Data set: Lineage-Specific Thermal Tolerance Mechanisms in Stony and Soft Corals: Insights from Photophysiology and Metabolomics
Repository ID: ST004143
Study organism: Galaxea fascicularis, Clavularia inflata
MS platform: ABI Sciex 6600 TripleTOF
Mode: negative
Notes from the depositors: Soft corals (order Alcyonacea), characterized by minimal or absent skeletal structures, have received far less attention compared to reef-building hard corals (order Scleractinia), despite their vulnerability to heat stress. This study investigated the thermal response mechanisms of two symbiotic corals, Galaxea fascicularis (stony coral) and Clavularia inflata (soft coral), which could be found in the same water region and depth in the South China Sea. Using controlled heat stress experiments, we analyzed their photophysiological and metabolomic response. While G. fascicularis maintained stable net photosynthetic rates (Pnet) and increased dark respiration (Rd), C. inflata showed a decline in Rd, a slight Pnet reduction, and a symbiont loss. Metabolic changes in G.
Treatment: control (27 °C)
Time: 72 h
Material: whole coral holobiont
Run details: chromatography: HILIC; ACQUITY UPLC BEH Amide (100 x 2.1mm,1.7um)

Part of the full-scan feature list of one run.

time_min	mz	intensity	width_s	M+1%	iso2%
8.48	112.015	3.0e6	7	-	-
8.48	100.004	1.9e6	6	-	-
8.49	91.030	4.2e6	17	-	-
8.49	98.025	2.0e6	8	-	-
8.50	99.020	8.5e6	7	-	-
8.50	165.019	1.5e6	174	-	-
8.50	174.993	1.4e6	180	-	-
8.50	122.036	1.0e6	5	-	-
8.51	115.051	2.4e6	10	-	-
8.52	79.030	2.1e6	11	-	-
8.52	1067.890	8.8e5	3	97	-
8.54	113.036	1.6e6	5	-	-
8.54	109.041	1.5e6	18	-	-
8.56	99.020	8.4e6	4	-	-
8.56	87.020	3.4e6	9	-	-
8.56	98.025	1.9e6	3	-	-
8.57	112.015	2.8e6	7	5	-
8.57	115.051	2.3e6	11	-	-
8.57	124.052	1.6e6	15	-	-
8.58	82.041	4.6e6	4	-	-
8.58	818.262	4.1e6	3	63	-
8.58	82.030	2.3e6	9	-	-
8.58	96.970	1.4e6	18	-	-
8.58	829.250	9.2e5	3	76	-
8.61	113.036	1.7e6	3	-	-
8.61	78.959	1.0e6	16	-	-
8.61	899.289	6.6e5	3	42	-
8.62	99.020	8.3e6	5	-	-
8.65	112.015	2.7e6	5	-	-
8.66	82.030	2.2e6	6	-	-
8.68	82.041	4.7e6	6	-	-
8.68	126.971	1.2e6	7	-	-
8.69	124.052	1.6e6	11	-	-
8.70	99.020	8.3e6	7	-	-
8.71	75.009	2.4e6	19	-	-
8.71	98.025	2.0e6	12	-	-
8.75	112.015	2.9e6	12	-	-
8.75	78.959	1.2e6	9	-	-
8.77	116.025	1.5e6	4	-	-
8.78	73.041	6.9e5	15	-	-
8.79	82.041	4.7e6	10	-	-
8.79	87.020	3.2e6	8	-	-
8.79	126.970	1.1e6	4	-	-
8.80	100.004	2.0e6	4	-	-
8.82	99.020	7.8e6	6	-	-
8.82	75.009	2.4e6	7	-	-
8.82	96.970	1.9e6	15	-	-
8.83	98.025	2.0e6	5	-	-
8.83	338.893	1.7e6	69	-	-
8.83	114.020	1.5e6	22	-	-
8.88	82.041	4.5e6	3	-	-
8.88	75.009	2.4e6	9	-	-
8.88	96.970	1.8e6	3	-	-
8.88	114.020	1.4e6	8	-	-
8.90	87.020	3.1e6	8	-	-
8.90	115.051	2.3e6	12	-	-
8.91	100.004	2.0e6	9	-	-
8.91	113.036	1.7e6	17	-	-
8.92	99.020	8.0e6	3	-	-
8.93	112.015	2.5e6	3	-	-
8.94	96.970	1.7e6	13	-	-
8.94	122.036	9.0e5	13	-	-
8.96	109.041	1.4e6	12	-	-
8.97	112.015	2.5e6	4	-	-
8.99	99.020	8.1e6	4	-	-
8.99	98.025	1.9e6	4	-	-
9.01	272.883	3.7e6	73	-	-
9.01	124.052	1.4e6	16	-	-
9.01	114.020	1.4e6	9	-	-
9.02	116.929	9.4e6	18	-	-
9.03	112.015	2.6e6	7	-	-
9.03	100.004	1.8e6	4	-	-
9.07	100.004	2.0e6	7	-	-
9.07	79.030	1.5e6	23	-	-
9.08	273.883	8.5e5	73	-	-
9.10	108.020	1.5e6	11	-	-
9.12	91.030	3.2e6	15	-	-
9.12	82.030	2.0e6	11	-	-
9.12	113.036	1.6e6	6	-	-
9.12	124.052	1.4e6	5	-	-
9.13	82.041	4.8e6	8	-	-
9.13	115.051	2.3e6	11	-	-
9.13	96.970	1.5e6	9	-	-
9.18	124.052	1.5e6	3	-	-
9.18	109.041	1.5e6	13	-	-
9.19	98.025	1.9e6	7	-	-
9.20	100.004	2.0e6	4	-	-
9.21	112.015	2.7e6	5	-	-
9.21	124.052	1.4e6	5	-	-
9.25	108.020	1.6e6	3	-	-
9.27	91.030	3.4e6	6	-	-
9.27	87.020	3.3e6	19	-	-
9.27	112.015	2.6e6	5	-	-
9.27	98.025	2.0e6	5	-	-
9.27	100.004	2.0e6	7	-	-
9.27	113.036	1.6e6	11	-	-
9.27	114.020	1.5e6	10	-	-
9.29	75.009	2.4e6	31	-	-
9.31	82.041	5.0e6	11	-	-
9.32	91.030	3.2e6	3	-	-
